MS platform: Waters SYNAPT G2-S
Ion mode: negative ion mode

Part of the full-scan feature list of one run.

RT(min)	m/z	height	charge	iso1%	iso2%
1.48	278.8769	3.9e4	-	-	-
1.48	489.7527	3.1e4	-	-	-
1.51	190.0165	6.0e5	-	-	-
1.51	221.0106	5.3e5	-	-	-
1.51	238.9852	1.6e5	-	-	-
1.51	309.0065	1.5e5	-	-	-
1.51	243.0079	1.5e5	-	-	-
1.51	380.1080	1.4e5	-	-	-
1.51	234.9907	1.2e5	-	-	-
1.51	162.0223	1.1e5	-	-	-
1.51	506.1113	1.1e5	-	-	-
1.51	274.9856	1.0e5	-	-	-
1.51	301.0496	9.8e4	-	-	-
1.51	425.0336	9.8e4	-	-	-
1.51	363.0821	8.0e4	-	-	-
1.51	293.0311	7.9e4	-	-	-
1.51	408.1486	7.7e4	-	-	-
1.51	395.8766	7.6e4	-	-	-
1.51	493.8438	7.6e4	-	-	-
1.51	594.7230	7.2e4	-	-	-
1.51	234.0067	6.4e4	-	-	-
1.51	338.8507	5.8e4	-	-	-
1.51	265.0903	5.4e4	-	-	-
1.51	270.9753	5.4e4	-	-	-
1.51	880.5394	5.3e4	-	-	-
1.51	315.0726	4.8e4	-	-	-
1.51	282.0249	4.3e4	-	-	-
1.51	473.7770	3.8e4	-	-	-
1.55	374.0756	5.8e5	-	-	-
1.55	202.0709	5.1e5	-	-	-
1.55	246.0067	4.2e5	-	-	-
1.55	418.9901	3.6e5	-	-	-
1.55	225.0050	2.7e5	-	-	-
1.55	410.0690	1.9e5	-	-	-
1.55	229.0024	1.9e5	-	-	-
1.55	555.1018	1.8e5	-	-	-
1.55	219.9931	1.8e5	-	-	-
1.55	163.0383	1.3e5	-	-	-
1.55	474.0310	1.2e5	-	-	-
1.55	267.0697	1.2e5	-	-	-
